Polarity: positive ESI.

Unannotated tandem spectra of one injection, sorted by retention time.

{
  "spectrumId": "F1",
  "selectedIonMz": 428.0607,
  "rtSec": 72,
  "ms2": [[84.0766, 52], [96.0434, 71], [103.0669, 59], [133.0662, 52], [134.0409, 50], [136.0610, 1000], [137.0692, 86], [148.0612, 50], [152.0534, 57], [164.9971, 45], [168.0570, 52], [181.9319, 55], [185.0381, 84], [185.9805, 47], [189.1104, 57], [198.1307, 49], [219.9847, 55], [228.0263, 45], [233.1332, 45], [244.1022, 59], [256.9625, 57], [258.0408, 54], [275.0764, 49], [281.1188, 52], [306.9232, 47], [307.0358, 55], [310.1390, 64], [331.1722, 49], [345.2050, 57], [348.0713, 202], [348.0856, 116], [366.1334, 50], [373.8953, 49], [378.9861, 57], [408.0702, 49], [422.1925, 47]]
}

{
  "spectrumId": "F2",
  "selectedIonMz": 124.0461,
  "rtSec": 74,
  "ms2": [[78.0356, 252], [79.0395, 290], [80.0478, 439], [80.0690, 355], [84.0822, 262], [84.1173, 75], [96.0431, 1000], [105.0344, 252]]
}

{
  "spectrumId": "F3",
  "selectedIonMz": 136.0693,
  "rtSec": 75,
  "ms2": [[92.0236, 559], [94.0392, 311], [107.0521, 140], [107.9505, 119], [109.0523, 238], [113.0513, 155], [116.1088, 140], [119.0266, 311], [119.0353, 1000], [121.0815, 130], [123.0654, 41]]
}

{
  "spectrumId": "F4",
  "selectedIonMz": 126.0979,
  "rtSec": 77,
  "ms2": [[79.9896, 43], [84.0815, 671], [108.0459, 186], [109.8723, 50], [124.0403, 1000], [124.0882, 229]]
}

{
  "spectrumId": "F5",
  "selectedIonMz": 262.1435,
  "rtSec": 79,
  "ms2": [[80.0471, 196], [84.0436, 593], [115.0556, 172], [116.0353, 245], [119.0118, 172], [124.1120, 181], [130.0468, 431], [130.0540, 279], [130.0838, 333], [131.9763, 260], [136.0423, 456], [142.0534, 250], [152.0748, 162], [153.9584, 255], [154.0455, 485], [154.9659, 265], [159.9724, 770], [159.9861, 172], [164.0299, 289], [164.0546, 162], [164.0685, 260], [173.0448, 181], [179.0026, 211], [182.0414, 191], [186.1079, 177], [189.0041, 186], [197.0162, 181], [197.0958, 480], [200.0603, 167], [200.0856, 191], [210.0349, 319], [216.1212, 1000], [243.0954, 240], [244.1169, 279], [245.1096, 206], [260.1106, 167]]
}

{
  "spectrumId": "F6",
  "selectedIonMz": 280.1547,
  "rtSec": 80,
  "ms2": [[84.0462, 46], [84.0828, 55], [96.0448, 38], [102.0916, 47], [112.0386, 63], [112.0483, 32], [114.0555, 47], [118.0871, 237], [118.9427, 46], [127.0412, 38], [130.0867, 180], [136.9508, 81], [144.0679, 33], [149.0227, 291], [153.9558, 105], [161.0685, 75], [167.0324, 51], [171.0327, 46], [173.0508, 62], [176.9905, 41], [177.9863, 59], [183.0342, 73], [194.9919, 57], [198.1123, 194], [202.9981, 48], [216.1232, 687], [216.1528, 90], [217.1245, 81], [219.0524, 60], [219.0761, 32], [234.1318, 155], [244.1188, 587], [245.1206, 99], [262.1287, 1000], [262.1816, 48], [263.1334, 226]]
}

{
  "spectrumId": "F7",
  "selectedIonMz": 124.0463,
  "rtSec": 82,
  "ms2": [[78.0338, 388], [80.0494, 1000], [81.0521, 26], [95.0708, 21], [96.0452, 312]]
}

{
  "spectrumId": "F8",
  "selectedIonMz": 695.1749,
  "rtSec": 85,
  "ms2": [[136.0618, 416], [137.0662, 40], [348.0696, 1000], [348.1243, 26], [349.0732, 151], [350.0757, 24]]
}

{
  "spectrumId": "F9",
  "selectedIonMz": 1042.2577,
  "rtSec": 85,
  "ms2": [[136.0596, 29], [348.0701, 1000], [348.1314, 31], [349.0783, 122], [350.0778, 30], [695.1316, 157], [696.1353, 45]]
}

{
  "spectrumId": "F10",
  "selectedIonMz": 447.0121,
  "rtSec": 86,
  "ms2": [[84.0851, 150], [135.0478, 159], [136.0625, 1000], [148.0612, 140], [178.0688, 140], [185.9606, 220], [203.9104, 178], [208.0001, 196], [218.0116, 173], [223.0721, 145], [223.9852, 192], [241.9688, 164], [248.0766, 135], [249.9996, 135], [271.0443, 173], [273.1806, 154], [287.9577, 290], [287.9747, 168], [297.0541, 150], [300.9904, 135], [304.9601, 257], [315.9596, 140], [320.9505, 150], [346.9508, 159], [347.9695, 140], [350.1918, 159], [354.9950, 150], [360.0226, 154], [365.1967, 150], [376.9891, 196], [382.9679, 276], [400.9838, 411], [401.9841, 159], [402.0072, 140], [402.9992, 154], [420.0041, 505]]
}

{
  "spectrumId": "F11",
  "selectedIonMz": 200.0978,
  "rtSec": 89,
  "ms2": [[81.0321, 319], [84.0806, 310], [85.0282, 230], [90.9520, 203], [93.0723, 336], [99.9469, 274], [101.9695, 239], [111.0436, 265], [113.9744, 106], [113.9842, 159], [114.9817, 248], [117.9637, 177], [129.9572, 168], [131.9688, 469], [133.0009, 265], [134.0002, 195], [134.9748, 221], [136.9723, 177], [141.0112, 460], [141.9553, 372], [142.0237, 115], [142.0639, 159], [146.9624, 221], [147.9681, 248], [148.9902, 1000], [150.9888, 177], [153.9717, 257], [154.0477, 274], [157.1449, 239], [162.9819, 168], [172.1680, 106], [175.9872, 203], [176.9898, 336], [183.1149, 230], [191.1876, 97], [195.0016, 292]]
}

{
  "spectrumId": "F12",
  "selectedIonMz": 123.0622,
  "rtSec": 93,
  "ms2": [[78.0339, 201], [79.0390, 49], [80.0496, 1000], [81.0534, 83], [95.0581, 29], [96.0446, 276], [96.0637, 41], [97.0490, 28], [105.0463, 34], [106.0294, 100], [111.0284, 29]]
}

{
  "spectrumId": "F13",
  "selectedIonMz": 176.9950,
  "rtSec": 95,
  "ms2": [[87.0087, 183], [87.0202, 201], [111.0100, 1000], [112.0128, 335], [118.9400, 146], [121.0411, 61], [123.0790, 201], [125.0005, 85], [129.0198, 524], [130.9731, 201], [132.9779, 159], [138.9991, 305], [140.0114, 195], [147.0515, 134], [157.9865, 73]]
}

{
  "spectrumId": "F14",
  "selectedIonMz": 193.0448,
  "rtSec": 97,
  "ms2": [[87.0104, 178], [89.0352, 96], [100.0311, 21], [107.0484, 271], [111.0068, 512], [115.0392, 64], [117.9687, 56], [129.0183, 727], [129.0410, 82], [129.0531, 27], [129.0706, 119], [129.9206, 40], [130.0218, 61], [133.0680, 64], [135.0426, 427], [135.9012, 32], [138.0692, 143], [139.0020, 1000], [140.0020, 154], [143.0362, 93], [149.0632, 53], [149.1099, 64], [157.0125, 146], [164.9696, 64], [171.8849, 27], [172.0174, 56], [177.0061, 56], [182.0972, 56]]
}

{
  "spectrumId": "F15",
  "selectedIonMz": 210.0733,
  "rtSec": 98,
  "ms2": [[84.0823, 93], [87.0059, 38], [94.0660, 39], [108.8526, 32], [111.0076, 326], [115.0014, 47], [129.0185, 1000], [129.0549, 41], [129.0792, 23], [129.1018, 25], [129.1732, 34], [130.0222, 181], [137.0476, 41], [139.0027, 502], [146.0138, 61], [147.0265, 97], [151.9780, 59], [153.0651, 54], [157.0109, 393], [164.1037, 39], [165.0365, 54], [175.0219, 90], [183.0404, 66], [183.0797, 54], [192.1434, 47]]
}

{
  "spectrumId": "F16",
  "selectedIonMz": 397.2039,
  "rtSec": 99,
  "ms2": [[84.0472, 124], [86.0604, 1000], [86.0774, 137], [97.0905, 137], [99.0598, 107], [100.0464, 107], [106.0693, 107], [108.0460, 128], [123.0349, 120], [124.0763, 137], [150.0592, 124], [151.0932, 150], [168.0611, 171], [171.0210, 120], [171.1431, 107], [177.0082, 115], [182.0641, 124], [197.0929, 406], [201.9174, 145], [204.0876, 124], [205.0860, 150], [209.0909, 137], [213.9353, 115], [217.0792, 120], [223.0995, 107], [244.9929, 162], [250.1313, 269], [258.9171, 158], [268.1413, 115], [298.0867, 154], [298.1158, 107], [300.0961, 128], [339.0186, 115], [379.1681, 154], [380.1638, 124], [381.1619, 124]]
}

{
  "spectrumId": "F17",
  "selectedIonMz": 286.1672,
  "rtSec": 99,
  "ms2": [[81.0570, 561], [81.9525, 579], [94.0734, 403], [112.0460, 403], [112.0833, 474], [113.0871, 456], [113.9614, 807], [116.0710, 544], [116.9674, 842], [123.0706, 403], [129.0670, 421], [140.0712, 439], [153.0234, 368], [153.1276, 561], [158.0077, 526], [158.9944, 649], [169.1463, 491], [173.0489, 526], [173.0932, 439], [175.0766, 474], [176.1213, 474], [192.9804, 491], [206.9339, 403], [212.1077, 526], [223.1178, 825], [226.1210, 579], [226.9436, 509], [228.1050, 614], [236.9682, 474], [242.1118, 421], [243.1227, 544], [247.0530, 456], [248.2358, 649], [251.1094, 667], [269.1245, 1000], [281.1036, 439]]
}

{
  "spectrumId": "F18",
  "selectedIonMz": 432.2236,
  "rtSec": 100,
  "ms2": [[96.0510, 61], [100.0419, 48], [102.0654, 54], [103.0436, 52], [104.0484, 107], [121.0754, 518], [135.0671, 115], [136.0613, 89], [142.0840, 48], [153.0745, 133], [159.0948, 49], [163.0582, 51], [174.0229, 70], [175.1045, 87], [185.0007, 52], [186.1031, 107], [187.0927, 75], [187.1096, 56], [198.8987, 49], [208.0033, 51], [224.0930, 49], [232.1077, 623], [233.0889, 48], [233.1077, 131], [242.1427, 52], [245.0667, 115], [250.1184, 1000], [250.1546, 103], [251.1202, 192], [258.1101, 105], [259.0182, 52], [266.1146, 80], [285.1169, 123], [296.0920, 54], [327.0345, 49], [430.0485, 56]]
}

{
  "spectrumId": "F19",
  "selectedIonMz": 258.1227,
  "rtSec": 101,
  "ms2": [[84.0444, 1000], [85.0470, 86], [85.0720, 32], [96.0540, 32], [96.0900, 30], [97.0724, 35], [101.0719, 58], [102.0623, 28], [111.0549, 32], [112.0315, 28], [125.9625, 28], [129.0665, 141], [130.0505, 650], [130.0707, 28], [131.0538, 47], [131.0871, 34], [136.0423, 30], [147.0767, 63], [149.1530, 28], [150.9870, 35], [153.9603, 29], [165.0168, 28], [167.0999, 35], [171.0750, 28], [175.0260, 30], [176.9847, 212], [195.0731, 171], [195.1064, 29], [196.0784, 30], [206.9691, 30], [213.0885, 41], [216.0565, 33], [223.0710, 58], [241.0806, 146], [241.1100, 29], [241.1338, 34]]
}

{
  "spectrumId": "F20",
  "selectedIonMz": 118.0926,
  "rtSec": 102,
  "ms2": [[93.9294, 162], [93.9383, 297], [105.0407, 1000], [114.0496, 892]]
}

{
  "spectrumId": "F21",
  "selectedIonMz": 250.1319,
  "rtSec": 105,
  "ms2": [[84.0455, 243], [84.0525, 63], [84.0809, 44], [86.0575, 44], [91.0543, 217], [94.0630, 46], [102.0577, 91], [104.0480, 287], [106.0655, 93], [107.0524, 122], [107.0839, 50], [118.0668, 53], [120.0679, 52], [121.0773, 1000], [122.0427, 105], [122.0803, 181], [129.0514, 50], [130.0500, 232], [133.0751, 57], [135.0531, 49], [138.0728, 49], [147.0609, 57], [149.0875, 50], [160.1063, 46], [162.0297, 242], [174.0694, 52], [175.9852, 46], [186.0998, 210], [187.0863, 292], [188.0951, 55], [208.0353, 71], [232.1082, 884], [233.0947, 91], [233.1116, 159], [242.0594, 52], [248.1008, 85]]
}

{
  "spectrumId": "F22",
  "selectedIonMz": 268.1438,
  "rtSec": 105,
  "ms2": [[77.0389, 34], [84.0447, 265], [91.0536, 42], [93.0583, 50], [94.0650, 777], [95.0479, 29], [95.0677, 53], [95.0759, 21], [104.0502, 86], [105.0583, 23], [106.0652, 72], [109.0759, 34], [121.0761, 1000], [121.0983, 41], [121.1005, 34], [122.0598, 323], [122.0777, 131], [123.0671, 259], [129.0652, 43], [130.0506, 249], [137.0458, 53], [139.0874, 57], [140.0375, 21], [175.0863, 67], [175.1089, 23], [186.1055, 38], [187.0857, 123], [189.1017, 30], [204.1156, 37], [221.0921, 24], [232.1079, 545], [233.0930, 210], [233.1101, 100], [234.0915, 30], [250.1176, 161], [251.1214, 27]]
}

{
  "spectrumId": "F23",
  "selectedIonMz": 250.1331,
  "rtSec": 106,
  "ms2": [[78.0464, 63], [84.0446, 129], [84.0562, 38], [89.0402, 72], [91.0539, 111], [92.0532, 20], [93.0568, 35], [94.0644, 44], [102.0374, 33], [104.0487, 74], [104.0589, 41], [105.0536, 62], [106.0638, 47], [118.0677, 36], [121.0764, 1000], [122.0789, 99], [122.0893, 21], [122.0971, 21], [130.0492, 127], [131.0527, 31], [135.0550, 45], [136.0574, 39], [143.0617, 32], [186.1043, 196], [187.0873, 254], [187.1000, 35], [188.0887, 60], [188.0918, 62], [202.0955, 36], [205.1015, 50], [232.1080, 352], [233.0926, 256], [233.1165, 70]]
}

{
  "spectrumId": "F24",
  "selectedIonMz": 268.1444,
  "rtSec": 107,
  "ms2": [[77.0397, 26], [84.0447, 276], [91.0539, 67], [92.0500, 32], [93.0574, 65], [94.0648, 785], [95.0694, 71], [104.0498, 105], [105.0530, 38], [106.0652, 134], [109.0759, 58], [121.0760, 1000], [122.0599, 339], [122.0799, 110], [123.0678, 256], [124.0706, 37], [129.0658, 26], [130.0499, 203], [131.0514, 23], [139.0876, 46], [147.0761, 27], [175.0859, 60], [186.1047, 37], [187.0855, 76], [188.0920, 23], [189.1028, 30], [204.1153, 25], [205.0962, 32], [221.0918, 35], [232.1077, 482], [232.1457, 24], [233.0917, 114], [233.1093, 99], [234.1002, 29], [250.1177, 132], [251.1198, 27]]
}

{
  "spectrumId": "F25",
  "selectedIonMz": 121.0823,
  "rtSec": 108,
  "ms2": [[73.0117, 215], [77.0328, 215], [77.0395, 215], [78.0505, 181], [91.0530, 1000], [92.0576, 141], [104.0296, 114], [104.0510, 523], [104.0593, 201], [104.1265, 128], [105.0360, 168], [106.0756, 255], [119.0887, 235], [121.0785, 691]]
}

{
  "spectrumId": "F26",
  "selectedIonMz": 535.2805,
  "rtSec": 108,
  "ms2": [[84.0441, 38], [94.0650, 108], [121.0759, 292], [122.0602, 35], [122.0801, 25], [123.0684, 41], [130.0508, 46], [187.0864, 21], [232.1086, 177], [233.0944, 45], [233.1106, 26], [250.1183, 858], [250.1694, 21], [251.1198, 85], [268.1295, 1000], [268.1774, 30], [269.1342, 54]]
}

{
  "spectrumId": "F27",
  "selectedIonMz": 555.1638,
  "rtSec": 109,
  "ms2": [[94.0675, 164], [101.0180, 175], [106.0646, 153], [121.0825, 240], [122.0791, 164], [128.0621, 153], [130.0446, 164], [130.0638, 158], [138.0800, 191], [166.0627, 202], [216.0340, 169], [222.0354, 169], [222.9921, 164], [228.0159, 355], [230.0049, 175], [232.1075, 268], [233.0983, 164], [239.0134, 158], [249.0518, 153], [250.1166, 765], [251.1313, 164], [255.1328, 153], [256.0825, 191], [265.9825, 164], [268.1255, 399], [268.1664, 153], [269.0521, 180], [272.1040, 268], [285.1192, 169], [290.1120, 1000], [290.1321, 530], [313.0110, 251], [324.0883, 760], [339.4105, 191], [360.9907, 158], [424.7949, 158]]
}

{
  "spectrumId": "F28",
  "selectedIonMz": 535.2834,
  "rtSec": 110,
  "ms2": [[94.0651, 145], [121.0760, 282], [122.0605, 63], [122.0799, 29], [123.0676, 32], [130.0501, 57], [187.0857, 41], [232.1097, 207], [233.0930, 51], [250.1188, 986], [251.1223, 99], [268.1289, 1000], [269.1349, 103]]
}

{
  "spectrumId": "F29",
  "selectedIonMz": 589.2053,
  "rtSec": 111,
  "ms2": [[121.0765, 185], [177.9896, 321], [187.0846, 402], [198.0098, 272], [220.0043, 310], [232.0967, 315], [237.0224, 185], [238.0133, 179], [250.1151, 527], [250.1304, 196], [258.0383, 359], [268.1289, 913], [270.0261, 234], [278.0564, 391], [292.0416, 228], [294.1513, 179], [295.0641, 293], [302.0378, 179], [322.0473, 266], [359.1012, 190], [387.0636, 250], [410.1450, 196], [421.1057, 467], [422.3250, 239], [426.1056, 261], [433.0624, 255], [433.0676, 440], [433.0804, 473], [488.0836, 179], [491.1455, 266], [552.1262, 239], [552.1442, 266], [553.1472, 451], [570.1474, 245], [571.1609, 1000], [572.1832, 375]]
}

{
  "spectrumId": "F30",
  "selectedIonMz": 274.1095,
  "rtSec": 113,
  "ms2": [[84.0451, 187], [84.0556, 100], [94.0639, 173], [97.0280, 574], [111.9813, 100], [114.0511, 211], [118.9384, 121], [130.0496, 1000], [142.0472, 318], [142.0676, 125], [143.0473, 100], [149.0483, 104], [156.9743, 107], [164.0693, 512], [166.0489, 114], [174.9893, 239], [176.9863, 834], [180.0661, 118], [180.9793, 114], [191.0036, 100], [192.0659, 561], [194.9803, 100], [201.0027, 107], [203.0054, 367], [203.1702, 121], [210.0772, 190], [213.1837, 111], [226.1096, 107], [227.0774, 104], [230.9601, 118], [238.0704, 914], [238.1385, 111], [238.1598, 104], [239.0749, 478], [240.0744, 190], [254.0972, 107]]
}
